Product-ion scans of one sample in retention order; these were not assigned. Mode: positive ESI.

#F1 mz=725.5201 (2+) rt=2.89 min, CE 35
125.4552[5.6]
126.3297[5.3]
133.0857[37.6]
134.3332[5.6]
136.7279[6.4]
154.9874[6.8]
156.5422[7.0]
173.4615[100.0]
177.1120[31.2]
199.1257[7.3]
212.8473[9.1]
221.1384[22.8]
273.6786[10.6]
311.6814[8.8]
335.7603[8.3]
341.3424[10.7]
409.9016[7.8]
416.1982[8.9]
454.1960[9.1]
722.7866[10.1]
725.5212[15.9]
961.6108[9.4]
1335.9923[11.3]

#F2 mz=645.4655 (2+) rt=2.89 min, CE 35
133.0857[72.2]
135.6317[25.1]
137.2212[20.9]
139.2000[19.5]
145.4949[19.2]
147.3326[20.0]
147.3424[33.0]
147.3528[66.6]
147.3614[45.2]
147.3728[36.9]
147.3825[28.4]
150.2581[19.9]
173.4556[100.0]
173.4654[81.6]
175.0131[21.0]
177.1120[40.4]
199.6250[26.8]
284.5795[23.6]
340.9803[25.5]
565.5746[26.1]
665.6790[26.0]
702.3694[28.9]
845.0801[26.9]
845.3436[24.8]
882.7684[29.8]
944.5780[26.4]
985.5142[24.7]
1118.5050[32.1]

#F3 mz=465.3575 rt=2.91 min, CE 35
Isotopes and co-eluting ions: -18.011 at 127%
67.0542[46.1]
85.1011[30.6]
89.0597[68.8]
109.1011[60.2]
124.0112[29.2]
129.0484[28.8]
144.8108[28.2]
250.8215[27.2]
298.9190[30.8]
380.0008[30.9]
465.3580[100.0]

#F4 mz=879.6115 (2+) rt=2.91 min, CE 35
173.4533[4.5]
173.4639[11.5]
881.6152[100.0]

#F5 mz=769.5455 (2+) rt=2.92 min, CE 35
131.8540[6.0]
133.0856[29.0]
139.0121[6.1]
140.1105[6.2]
141.0916[8.0]
173.4538[36.1]
173.4633[100.0]
177.1125[8.3]
192.6471[7.8]
197.7826[7.4]
217.8997[7.9]
336.2740[8.5]
518.6392[9.1]
678.9734[9.4]
705.3157[10.5]
741.5339[10.7]
806.3572[8.9]
820.3662[10.0]
1226.3398[8.9]
1272.8832[10.0]

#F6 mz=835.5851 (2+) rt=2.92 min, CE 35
140.5050[5.5]
146.2469[5.3]
147.4901[5.1]
159.7806[5.8]
168.6343[7.6]
171.5816[7.0]
173.4552[29.3]
173.4650[25.1]
177.1118[13.4]
184.0732[100.0]
184.8113[5.4]
232.1662[6.0]
288.5244[6.7]
364.2628[7.2]
396.9816[7.6]
497.3645[7.6]
505.3517[7.7]
553.6887[8.6]
783.5809[13.7]
800.5758[7.6]
818.5888[8.3]
961.5804[8.0]
1037.1027[8.4]
1255.1676[8.4]

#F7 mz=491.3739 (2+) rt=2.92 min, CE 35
97.7523[6.2]
100.7795[6.8]
119.8333[6.2]
123.0056[7.5]
127.3266[9.5]
133.0857[90.3]
149.6927[7.7]
173.4572[100.0]
173.4664[15.3]
174.3042[9.6]
177.1120[36.2]
183.8049[9.0]
196.3555[8.7]
199.1256[9.8]
203.5776[9.5]
203.6915[9.8]
217.9348[8.7]
221.1379[18.7]
224.4428[9.3]
225.3628[9.6]
280.4373[12.7]
314.2752[13.4]
362.2220[16.4]
371.2848[10.5]
503.1191[11.0]
547.3317[13.6]
569.1143[10.2]

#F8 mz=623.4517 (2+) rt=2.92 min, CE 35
113.6240[4.7]
118.3301[5.1]
123.9285[5.8]
124.9499[6.1]
128.7364[5.6]
133.0857[30.5]
134.0887[5.6]
145.3472[6.2]
157.7287[6.8]
173.4534[28.3]
173.4629[100.0]
177.1119[11.6]
180.1513[6.9]
212.1505[6.5]
225.7897[6.6]
227.2589[8.2]
303.6413[9.8]
313.0538[8.0]
315.1831[9.2]
430.4115[7.9]
430.7677[8.1]
753.0422[7.3]
861.8068[9.0]
951.7004[11.0]
1092.6677[9.0]

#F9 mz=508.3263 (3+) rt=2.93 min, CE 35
132.2292[7.2]
133.0854[64.6]
134.0888[8.6]
151.0006[8.0]
155.0983[9.9]
173.4560[100.0]
173.4656[47.3]
177.1115[29.7]
181.0255[27.6]
184.0728[48.9]
198.1229[9.6]
221.1376[20.6]
239.1478[12.1]
240.0990[19.6]
243.1516[14.9]
267.7579[11.3]
287.0128[10.5]
387.5844[10.3]
440.0188[10.4]
471.6710[10.1]
491.4300[78.3]
510.8058[11.5]
541.1256[9.8]
548.6074[10.6]
606.9177[11.7]
678.2182[11.0]
1210.2870[10.5]

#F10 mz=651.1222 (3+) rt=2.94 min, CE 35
157.8297[7.5]
173.4619[100.0]
175.7638[7.3]
176.8296[7.5]
176.9002[7.4]
177.1120[15.0]
184.5464[7.5]
190.4505[7.2]
194.2851[7.9]
224.8771[7.4]
267.2541[8.0]
273.7648[7.1]
295.0125[7.9]
309.2787[72.8]
433.6617[7.9]
441.1259[8.6]
493.3534[10.7]
504.0912[8.6]
617.4406[15.8]
635.3842[15.6]
635.4736[13.0]

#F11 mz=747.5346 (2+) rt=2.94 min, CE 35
133.0856[100.0]
173.4573[68.1]
173.4668[13.0]
175.0962[16.0]
177.1118[57.3]
199.1247[22.0]
221.1381[33.3]
229.6512[11.7]
243.1511[11.3]
265.1642[19.9]
309.1907[11.8]
341.3416[19.0]
342.3454[8.6]
353.2185[10.1]
385.3676[22.3]
739.0255[8.3]
739.5204[9.2]
747.5402[25.2]
828.5096[9.5]
961.5980[11.4]
1037.7733[8.1]
1125.8292[14.1]
1168.8527[9.0]
1212.8792[12.8]
1213.8688[7.6]
1257.9093[14.5]
1300.9305[7.9]
1301.9237[9.2]

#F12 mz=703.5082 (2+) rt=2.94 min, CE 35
133.0857[100.0]
134.0891[7.4]
173.4563[29.6]
173.4656[11.5]
177.1119[50.6]
184.0727[6.9]
199.1250[14.9]
221.1382[24.9]
229.6514[7.0]
243.1516[7.2]
265.1641[11.0]
309.1906[8.4]
341.3419[16.5]
353.2180[7.3]
385.3679[11.4]
694.9954[8.5]
695.4957[14.4]
828.5220[6.6]
872.5410[7.5]
873.5490[6.8]
1004.6173[7.2]
1036.7677[7.8]
1080.7954[7.2]
1081.8007[6.1]
1124.8225[8.2]
1125.8252[6.8]
1169.8502[12.1]
1213.8794[7.3]

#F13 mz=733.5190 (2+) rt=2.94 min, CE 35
133.0856[100.0]
134.0886[8.1]
150.6105[5.7]
173.4601[95.3]
175.0963[10.2]
177.0669[5.7]
177.1119[45.7]
184.0732[13.3]
199.1251[11.6]
207.6384[6.1]
221.1382[31.4]
229.6513[9.5]
281.4058[5.8]
283.1750[7.4]
297.3254[6.9]
309.1895[6.5]
312.0846[6.8]
313.3106[18.6]
353.2168[9.8]
357.3356[12.3]
413.8363[6.9]
547.3300[11.0]
725.5075[9.1]
936.0507[6.7]
1004.6223[8.1]
1140.8025[8.8]
1228.8774[11.2]
1372.3583[9.2]

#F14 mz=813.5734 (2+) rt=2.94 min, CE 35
135.0267[10.4]
142.0779[8.9]
143.8496[9.7]
158.8846[9.3]
173.4545[55.0]
173.4640[80.4]
177.1118[100.0]
199.1249[16.9]
219.1228[12.0]
221.1380[45.4]
229.8659[10.8]
265.1645[14.4]
274.9797[10.9]
283.7217[12.4]
304.3181[11.6]
333.7784[10.7]
341.3431[27.1]
385.3677[23.5]
397.2446[14.3]
429.2789[12.3]
437.1584[12.8]
562.8924[11.8]
568.1606[13.3]
599.4133[12.0]
961.5918[12.8]
1076.6478[12.5]
1135.1875[14.5]
1413.1484[13.8]

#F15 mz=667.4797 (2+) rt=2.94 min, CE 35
131.0699[9.8]
133.0856[100.0]
147.3379[8.6]
147.3485[8.8]
147.3580[21.0]
147.3686[10.1]
147.3780[8.8]
173.4581[45.3]
177.1117[43.3]
199.1249[13.0]
221.1380[27.3]
243.1511[9.4]
251.6646[7.1]
267.7792[7.6]
309.1906[8.3]
313.3097[13.6]
357.3367[12.7]
516.5272[7.4]
587.4655[21.2]
604.4583[11.5]
740.4643[8.3]
747.8887[7.3]
828.5154[11.2]
855.0949[7.8]
968.6614[7.1]
1008.7343[9.2]
1089.5453[6.9]
1097.8002[8.4]

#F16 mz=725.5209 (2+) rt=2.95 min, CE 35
131.0700[8.3]
133.0856[100.0]
173.4595[46.6]
175.0962[8.8]
177.1119[45.8]
199.1250[19.7]
221.1380[31.7]
243.1506[8.0]
265.1644[9.0]
309.1896[9.7]
341.3414[19.4]
353.2176[9.4]
385.3681[17.4]
397.2454[7.6]
717.0060[8.8]
717.5082[14.6]
725.5190[14.1]
811.4875[9.9]
873.5428[9.3]
960.5901[9.8]
1004.6178[11.7]
1080.7938[7.6]
1092.6672[7.9]
1124.8208[8.1]
1168.8424[8.8]
1169.8507[11.7]
1212.8701[10.5]
1256.9047[8.7]

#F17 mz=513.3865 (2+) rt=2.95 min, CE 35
109.6609[6.8]
112.0573[6.6]
118.0946[5.6]
118.2311[7.1]
131.9497[6.3]
133.0856[100.0]
134.0891[10.5]
140.7034[6.4]
173.4550[64.1]
173.4647[62.2]
177.1118[47.3]
199.1248[21.3]
221.1382[22.2]
239.1493[11.8]
327.2008[20.2]
328.2047[30.4]
370.4942[9.4]
384.2350[13.5]
496.3940[21.1]
499.5390[9.9]
503.3074[11.3]
591.3578[11.0]
832.6382[9.8]

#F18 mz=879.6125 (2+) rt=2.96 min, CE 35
173.4543[7.3]
173.4638[13.8]
881.6144[100.0]

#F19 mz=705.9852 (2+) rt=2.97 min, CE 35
130.2540[12.7]
133.0858[33.8]
136.8888[12.5]
173.4544[67.7]
173.4642[100.0]
177.1115[16.3]
184.0731[20.6]
214.2239[14.5]
226.0031[19.2]
547.3977[19.9]
646.5027[59.5]
833.4708[29.6]
877.5041[19.5]
878.4996[23.3]
921.5222[39.3]
965.5615[17.5]
987.1199[18.9]
1009.5753[31.4]
1010.5731[20.0]
1041.7234[17.7]
1053.5983[20.0]
1086.7604[23.7]
1098.6516[17.5]
1129.7843[19.0]
1174.8079[18.5]
1217.8269[28.5]
1234.0563[18.0]
1287.4352[16.9]

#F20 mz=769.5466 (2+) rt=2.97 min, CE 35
131.0700[10.6]
133.0856[100.0]
155.0990[7.2]
161.1170[5.9]
173.4576[69.8]
173.4669[12.3]
175.0960[8.4]
177.1119[57.0]
199.1250[9.5]
221.1380[25.2]
251.6647[7.7]
341.3412[14.0]
374.9952[6.0]
385.3677[10.6]
408.0933[6.3]
459.6118[6.3]
530.4277[6.0]
545.8868[5.9]
769.5451[15.6]
842.5400[6.3]
855.5159[7.7]
873.5544[6.6]
916.5567[8.1]
960.5959[8.7]
1031.6232[8.7]
1169.8640[7.3]
1213.8816[10.0]
1505.3135[7.9]

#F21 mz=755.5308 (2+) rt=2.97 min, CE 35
131.0701[14.1]
133.0857[100.0]
147.3383[14.1]
147.3577[33.2]
147.3684[14.3]
173.4615[75.0]
175.0965[12.8]
177.1120[68.8]
178.1152[18.5]
221.1384[23.0]
227.1276[28.1]
276.7396[12.7]
283.1754[14.0]
313.3111[14.3]
339.2898[22.0]
357.3359[14.6]
439.2320[21.7]
457.2426[38.8]
483.2597[17.5]
491.8187[12.3]
493.3845[13.1]
509.3830[27.1]
551.3949[15.9]
668.0200[13.8]
721.4865[19.5]
747.5185[16.4]
1098.7886[12.2]
1462.2623[13.1]

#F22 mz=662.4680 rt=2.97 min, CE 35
81.0699[9.0]
89.0595[20.1]
108.1390[7.4]
116.0321[7.5]
133.0856[18.4]
135.1172[7.3]
257.8245[7.3]
277.2167[9.6]
294.2790[7.5]
294.3440[7.7]
346.9138[8.3]
348.6664[8.1]
528.2829[7.7]
551.3909[8.1]
576.5731[8.2]
627.4613[16.5]
662.4681[100.0]

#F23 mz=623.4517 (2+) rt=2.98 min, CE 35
117.0909[14.1]
133.0856[100.0]
166.9192[6.6]
173.4560[48.2]
173.4653[24.0]
177.1119[39.4]
199.1250[14.2]
208.3198[7.3]
221.1378[21.8]
239.1478[6.3]
252.7419[7.9]
265.1635[7.0]
283.1746[7.0]
309.1891[7.5]
313.3109[6.6]
353.2163[12.9]
357.3378[7.6]
366.4303[6.8]
384.4485[6.3]
448.2580[6.7]
585.7442[6.9]
615.4380[7.6]
623.4529[7.3]
740.4603[11.0]
784.4881[9.3]
899.5385[9.3]
916.5673[8.3]
1187.6490[8.0]

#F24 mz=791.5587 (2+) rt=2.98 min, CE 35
133.0857[53.6]
135.3289[6.6]
144.5482[6.4]
152.1122[7.7]
169.8954[7.9]
173.4572[100.0]
177.1122[26.0]
184.0732[17.4]
221.1375[11.0]
372.5214[8.6]
385.3672[13.6]
397.2453[12.2]
495.0585[9.2]
598.6312[10.5]
653.3448[9.4]
803.8445[9.6]
1316.5830[11.5]
1475.5853[14.0]
1540.4714[12.7]

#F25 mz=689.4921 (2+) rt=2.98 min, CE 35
123.8975[5.2]
131.0700[6.9]
133.0856[85.1]
134.0889[15.9]
167.5033[6.6]
172.7474[6.5]
173.4581[100.0]
177.1118[40.6]
196.6173[6.5]
199.1248[8.5]
210.1097[11.6]
219.7347[8.5]
221.1381[21.8]
230.3815[6.4]
262.5955[6.4]
265.1640[10.9]
270.1811[7.4]
277.2145[10.0]
309.1883[7.4]
313.3095[13.6]
315.5663[9.5]
334.2964[7.8]
357.3365[11.3]
395.3120[7.0]
627.4608[26.4]
681.4786[11.4]
1123.7974[7.7]
1185.8445[10.4]

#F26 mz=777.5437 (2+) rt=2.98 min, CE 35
133.0856[87.5]
173.4567[100.0]
173.4659[28.2]
177.1118[49.6]
221.1384[13.1]
272.4100[11.8]
293.0896[12.1]
309.1907[17.7]
313.3115[15.0]
452.9612[13.7]
760.5615[12.8]
806.0807[18.2]
847.5502[14.5]

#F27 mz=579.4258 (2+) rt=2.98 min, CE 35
117.0907[20.7]
125.6018[7.4]
126.0090[6.8]
133.0856[100.0]
136.4172[7.2]
147.3406[9.2]
147.3502[20.4]
147.3605[32.5]
147.3705[15.7]
147.3808[11.2]
161.7337[7.8]
173.4602[72.6]
177.1119[45.8]
184.4003[7.8]
199.0609[7.5]
199.1248[18.1]
209.9664[8.4]
221.1381[28.3]
221.6403[12.7]
265.1644[13.9]
309.1904[12.6]
353.2180[11.6]
397.2423[13.3]
450.7758[11.5]
591.3543[10.8]
699.5026[11.9]
760.3174[10.5]
920.6805[14.0]

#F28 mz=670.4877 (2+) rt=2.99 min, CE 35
125.0959[15.8]
133.0856[15.9]
135.0804[8.5]
142.1227[8.7]
147.3561[17.1]
147.3664[8.8]
152.1066[12.7]
153.0908[16.5]
170.1172[100.0]
171.1011[14.8]
173.4547[16.2]
173.4643[17.6]
177.1120[10.2]
189.1118[12.9]
227.1276[68.6]
283.2635[11.6]
313.2733[14.8]
396.2384[23.6]
397.2229[11.4]
399.2379[23.0]
414.2491[61.5]
465.3567[35.7]
481.3524[29.4]
482.3843[48.8]
483.3684[44.7]
589.4796[41.2]
635.4515[47.0]
652.4778[36.5]

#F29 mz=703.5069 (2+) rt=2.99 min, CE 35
133.0856[100.0]
173.4600[67.4]
177.1119[59.5]
199.1252[13.0]
221.1382[34.9]
221.6399[8.9]
239.1483[7.2]
243.1511[6.4]
283.1748[9.7]
309.1905[9.0]
341.3416[18.1]
353.2174[8.6]
385.3676[11.7]
694.9929[8.5]
695.4960[13.5]
768.4743[6.9]
828.5135[10.7]
872.5405[13.9]
916.5627[12.5]
960.5927[7.0]
1004.6227[6.3]
1048.6440[8.8]
1080.8003[11.7]
1124.8325[6.4]
1125.8262[6.8]
1169.8483[8.0]
1213.8722[6.9]
1256.9049[8.3]

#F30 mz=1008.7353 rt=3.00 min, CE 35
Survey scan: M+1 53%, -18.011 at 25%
107.0854[41.9]
114.8784[30.5]
131.1680[38.6]
133.0855[100.0]
139.1664[38.1]
145.1120[44.4]
177.1117[63.7]
209.1681[45.0]
236.0079[59.6]
277.2157[52.3]
282.7371[54.9]
490.1219[54.5]
931.7341[56.5]

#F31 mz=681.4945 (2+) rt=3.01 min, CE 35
124.0802[7.4]
131.0701[9.5]
133.0856[100.0]
134.0892[8.1]
173.4552[38.4]
173.4647[36.0]
177.1119[42.9]
193.1749[6.7]
221.1379[18.9]
241.1644[6.8]
243.1510[8.1]
264.4718[6.5]
309.1904[12.1]
341.3415[8.9]
353.2178[10.4]
397.2435[7.0]
466.7758[6.3]
529.4948[7.2]
547.3406[7.7]
563.6636[7.3]
672.9852[8.2]
681.4946[9.0]
709.2897[7.3]
733.3047[6.5]
814.3389[7.5]
916.5701[9.3]
943.5718[7.1]
1213.8700[8.9]

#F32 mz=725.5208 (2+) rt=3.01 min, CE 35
124.5892[4.8]
125.3143[4.9]
131.0700[5.6]
132.9441[4.8]
133.0857[100.0]
142.6945[5.0]
159.4439[5.2]
173.4546[33.7]
173.4641[47.2]
175.9780[5.5]
177.1119[46.5]
199.1248[7.8]
207.6385[6.4]
221.1381[23.7]
255.2354[5.8]
297.8453[6.8]
341.3417[12.9]
353.2162[7.6]
385.3687[8.5]
440.6147[7.4]
549.2788[6.8]
579.1251[7.6]
717.5073[7.8]
725.5183[12.2]
872.5518[7.5]
896.1183[6.6]
1137.1613[7.4]
1256.9108[8.4]

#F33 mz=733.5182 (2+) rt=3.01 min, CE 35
131.0698[8.1]
133.0856[100.0]
155.0988[5.8]
173.4571[43.7]
173.4664[10.3]
177.1119[48.4]
184.0728[5.6]
199.1249[11.6]
221.1382[24.4]
265.1641[8.1]
283.1753[4.7]
309.1901[7.7]
313.3096[14.3]
327.2014[4.8]
353.2164[7.6]
357.3364[11.3]
397.2443[7.6]
872.5518[5.2]
960.5901[5.8]
1004.6219[6.6]
1096.7849[7.4]
1097.7920[6.9]
1140.8184[7.4]
1141.8260[5.1]
1185.8431[9.1]
1229.8705[5.7]
1272.8917[8.1]
1273.9028[5.6]

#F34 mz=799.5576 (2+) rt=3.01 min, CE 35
133.0856[100.0]
148.2799[5.3]
172.3338[5.6]
173.4602[83.6]
174.5763[5.3]
175.0957[7.7]
177.1118[39.8]
199.1252[16.3]
211.1829[7.0]
221.1382[26.6]
221.6393[8.2]
243.1512[10.0]
283.1754[11.4]
313.3085[16.4]
327.2014[10.0]
357.3370[10.1]
548.3810[7.1]
791.0437[14.5]
791.5428[19.3]
799.5583[46.9]
915.5169[7.6]
997.1824[8.3]
1184.8342[12.6]
1212.9879[7.9]
1223.8953[7.4]

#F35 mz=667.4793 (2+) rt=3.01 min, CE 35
131.0704[9.5]
133.0856[100.0]
147.3471[7.6]
147.3576[15.5]
147.3674[8.0]
147.3775[7.0]
173.4619[33.8]
177.1119[52.4]
199.1250[16.6]
221.1381[29.3]
251.6640[7.8]
265.1640[10.5]
283.1746[8.4]
309.1899[14.0]
313.3099[18.9]
327.2005[9.4]
357.3372[13.4]
587.4667[18.7]
604.4650[11.9]
614.4849[11.1]
659.4688[7.1]
740.4623[9.0]
828.5151[8.2]
872.5359[10.4]
1009.7423[7.6]
1096.7993[8.3]
1097.7953[7.7]
1140.8160[8.0]

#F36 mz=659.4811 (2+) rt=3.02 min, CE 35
117.0907[23.8]
128.5008[7.1]
130.7284[7.9]
133.0856[100.0]
134.0887[8.1]
142.2356[6.5]
173.4536[20.5]
173.4625[96.5]
173.7161[7.8]
177.1118[37.5]
192.5608[8.6]
216.9734[9.8]
221.1383[20.8]
243.5373[9.3]
265.1655[11.7]
341.3422[13.4]
353.2186[11.2]
375.8587[9.2]
385.3689[13.0]
545.9769[10.4]
773.2292[10.7]
784.4870[11.0]
948.7240[9.6]
991.7538[10.6]

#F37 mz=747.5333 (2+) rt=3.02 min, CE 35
133.0857[100.0]
138.3141[13.1]
151.3567[12.6]
155.9856[11.2]
173.4553[93.2]
173.4649[82.2]
177.1119[40.9]
182.8138[13.6]
221.1381[29.9]
255.2688[15.0]
277.9035[14.3]
334.5956[14.9]
341.3414[17.8]
376.4264[14.1]
393.4826[14.4]
398.2022[16.4]
450.4268[13.7]
465.8246[14.3]
571.9742[14.2]
635.2790[15.6]
668.0281[16.9]

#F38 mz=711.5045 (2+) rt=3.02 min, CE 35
123.6453[10.4]
133.0856[83.5]
140.7854[12.0]
144.8613[10.9]
150.3932[12.9]
158.0911[13.5]
158.0987[13.3]
160.4662[11.3]
165.8867[11.9]
173.4557[100.0]
173.4652[69.0]
177.1118[61.5]
188.8064[12.6]
196.3142[13.5]
209.4222[13.6]
221.1391[14.0]
258.7731[17.2]
307.2078[15.0]
319.7639[16.7]
328.9730[16.2]
361.2416[14.5]
439.2354[18.2]
669.7150[17.9]

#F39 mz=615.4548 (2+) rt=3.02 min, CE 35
114.9923[8.9]
117.0908[11.4]
117.7257[8.9]
126.0789[10.0]
133.0856[92.0]
139.2553[8.7]
149.4565[10.1]
153.6975[10.4]
172.3117[10.7]
173.4561[100.0]
173.4656[45.8]
177.1119[41.8]
187.6313[11.2]
196.9936[11.0]
218.2674[13.4]
357.4948[13.1]
384.4213[14.3]
502.1443[14.2]
980.9930[13.4]

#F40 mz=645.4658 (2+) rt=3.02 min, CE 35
131.0697[14.7]
131.7477[12.0]
133.0857[100.0]
147.3413[21.6]
147.3513[24.9]
147.3624[38.6]
147.3715[22.0]
147.3811[11.5]
154.3649[11.4]
157.5677[11.4]
173.4608[96.1]
177.1118[57.0]
199.1248[22.2]
205.2652[12.8]
212.5005[14.1]
221.1378[37.2]
232.5873[13.5]
239.8503[14.4]
265.1638[15.5]
282.3777[14.4]
283.1732[13.6]
285.6836[12.7]
309.1911[17.6]
313.3097[15.5]
428.6290[13.4]
460.2839[27.8]
645.4713[79.4]
740.4690[15.5]

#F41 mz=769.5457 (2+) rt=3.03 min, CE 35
130.1778[5.9]
132.6819[6.4]
133.0856[46.7]
142.0297[6.6]
146.3188[7.0]
147.7959[7.2]
161.0159[7.8]
173.4624[100.0]
177.1115[11.1]
195.7485[7.5]
205.3959[8.2]
221.1376[12.8]
353.2172[9.9]
642.3105[10.5]
819.1946[9.2]
1512.7635[12.3]

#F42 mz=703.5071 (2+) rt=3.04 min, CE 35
131.0699[7.5]
133.0856[100.0]
173.4601[58.0]
175.0966[10.0]
177.1120[58.3]
199.1248[12.1]
221.1381[35.2]
265.1642[12.7]
283.1748[8.9]
327.2001[12.1]
341.3416[21.1]
353.2172[9.3]
385.3680[10.8]
686.5128[6.5]
694.9908[6.7]
695.4949[7.7]
855.5087[8.5]
872.5366[6.7]
916.5635[6.6]
917.5738[7.1]
948.7234[6.4]
960.5907[9.4]
1004.6230[8.8]
1005.6179[9.0]
1036.7671[7.8]
1168.8497[7.5]
1169.8527[13.2]
1213.8768[8.0]

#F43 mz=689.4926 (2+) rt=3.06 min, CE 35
133.0854[65.3]
134.0887[15.4]
147.3367[8.9]
147.3453[13.1]
147.3549[23.2]
147.3650[10.9]
147.3763[9.2]
172.1055[6.6]
173.4584[54.4]
177.1115[28.2]
199.6263[9.8]
221.1375[12.0]
221.6396[6.6]
222.2013[6.6]
304.9132[7.4]
313.2728[11.8]
324.6055[8.1]
329.2866[7.4]
331.6480[7.1]
351.2531[10.2]
360.2978[7.3]
451.8373[8.6]
527.3783[7.4]
575.3898[11.2]
627.4615[17.6]
691.4392[9.4]
691.5057[100.0]
1126.8102[9.4]

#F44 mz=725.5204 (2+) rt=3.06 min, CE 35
133.0856[100.0]
155.0990[8.0]
173.4586[63.5]
173.7732[6.8]
177.1119[60.7]
199.1249[14.9]
219.1222[9.0]
221.1381[21.6]
221.6399[8.3]
229.6504[10.7]
243.6539[7.6]
256.4069[7.9]
265.1635[10.3]
283.1747[7.7]
309.1891[7.0]
341.3412[18.7]
351.6101[7.8]
353.2179[7.7]
385.3675[9.7]
397.2439[8.6]
465.8668[7.8]
501.5201[7.6]
717.5105[11.2]
769.9737[7.7]
770.0527[7.7]
916.5693[11.4]
970.1555[8.0]
1041.7615[11.9]

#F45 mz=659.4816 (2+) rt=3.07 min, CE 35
117.0907[14.6]
124.0806[4.9]
133.0857[100.0]
173.4617[51.7]
175.0962[5.0]
177.1119[35.0]
178.1154[7.2]
199.1250[10.4]
221.1382[20.7]
243.1507[9.6]
265.1644[6.1]
327.2021[4.8]
341.3423[10.2]
353.2162[7.6]
385.3678[6.8]
542.1154[5.3]
564.0921[5.1]
638.3420[4.8]
651.4694[6.4]
740.4614[6.9]
784.4868[6.6]
811.4977[4.9]
819.4199[4.9]
872.5382[7.4]
1003.6370[5.6]
1035.3777[5.4]
1080.8057[6.3]
1089.6444[5.2]

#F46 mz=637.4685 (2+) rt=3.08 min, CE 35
117.0907[11.6]
131.0701[4.6]
133.0857[100.0]
134.0891[5.5]
173.4540[10.4]
173.4635[24.3]
177.1120[44.8]
199.1250[11.3]
207.6378[4.2]
221.1380[20.7]
243.1513[8.2]
265.1641[7.8]
297.3132[4.1]
309.1907[5.5]
327.2013[4.4]
341.3418[9.8]
385.3678[9.1]
441.2686[4.0]
740.4661[3.9]
767.4633[4.8]
784.4887[8.3]
811.4822[5.3]
860.6618[4.0]
904.6942[4.8]
930.7376[3.8]
992.7441[4.0]
1036.7706[8.3]
1081.8043[4.1]

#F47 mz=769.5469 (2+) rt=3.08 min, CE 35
131.0700[8.9]
133.0857[100.0]
155.0988[11.0]
173.4574[65.6]
173.4668[12.7]
175.0965[6.5]
177.1120[47.7]
199.1249[8.7]
221.1383[36.6]
221.6396[8.9]
229.6522[8.5]
243.1515[8.0]
265.1642[8.7]
309.1898[9.8]
341.3425[11.1]
353.2166[6.8]
385.3673[11.8]
408.4909[6.9]
453.2486[7.1]
520.9464[7.5]
710.5815[6.9]
761.0337[11.7]
761.5351[14.4]
769.5499[21.6]
828.5164[9.2]
1212.8622[10.1]
1301.9375[9.4]
1345.9561[8.0]

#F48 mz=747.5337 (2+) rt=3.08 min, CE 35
131.0701[8.4]
133.0857[100.0]
134.0892[5.8]
173.4556[26.1]
173.4651[19.1]
175.0965[7.4]
177.1120[45.1]
195.1221[3.7]
199.1248[8.5]
221.1382[17.6]
265.1637[9.8]
283.1751[8.4]
297.3168[4.6]
309.1902[9.4]
341.3416[12.0]
353.2174[7.9]
383.2341[3.8]
385.3699[7.9]
397.2446[4.8]
556.8246[4.3]
730.5340[4.5]
739.5220[5.9]
811.4911[5.9]
993.7366[5.7]
1092.6683[4.9]
1168.8510[5.8]
1293.9828[4.1]
1316.4033[4.8]

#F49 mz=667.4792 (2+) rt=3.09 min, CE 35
131.0702[9.2]
133.0856[100.0]
168.1060[6.1]
173.4556[33.6]
173.4652[22.0]
175.0963[8.8]
177.1119[39.0]
199.1248[8.6]
221.1384[21.7]
243.1519[6.8]
265.1642[11.1]
283.1747[6.0]
298.5218[6.0]
313.3102[9.7]
353.2182[11.1]
357.3362[10.2]
587.4609[7.5]
614.4839[14.5]
632.4913[6.6]
658.9637[6.4]
679.4075[6.6]
732.7520[5.8]
740.4625[6.7]
828.5128[9.8]
960.5954[5.9]
1053.7643[7.4]
1097.7935[9.8]
1141.8192[6.4]

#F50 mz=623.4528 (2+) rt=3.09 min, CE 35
117.0907[14.9]
131.0701[10.3]
133.0856[100.0]
147.3460[7.4]
147.3553[15.7]
147.3665[10.2]
147.3752[6.1]
173.4602[35.1]
177.1118[55.8]
199.1250[14.0]
218.5504[6.0]
221.1381[25.7]
283.1757[7.3]
309.1905[8.3]
313.3096[14.4]
353.2168[8.4]
357.3367[11.1]
397.2449[6.2]
614.9387[8.1]
623.4564[8.5]
784.4911[7.4]
855.5167[9.7]
872.5429[6.3]
964.7108[11.0]
965.7161[6.7]
1008.7415[8.2]
1009.7386[8.8]
1052.7635[9.7]

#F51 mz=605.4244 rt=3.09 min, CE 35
89.0594[4.1]
94.1226[3.0]
106.0818[2.8]
117.8371[2.7]
159.0203[2.9]
243.1424[3.1]
448.3915[3.1]
587.4670[4.7]
605.4210[100.0]

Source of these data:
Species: Homo sapiens
Instrument: Obitrap ID-X Tribrid
Decomposition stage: Skeletonised
Time: 872 days post-mortem
Method: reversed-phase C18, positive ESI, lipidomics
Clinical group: deceased body donor
Material: tibial bone
Project: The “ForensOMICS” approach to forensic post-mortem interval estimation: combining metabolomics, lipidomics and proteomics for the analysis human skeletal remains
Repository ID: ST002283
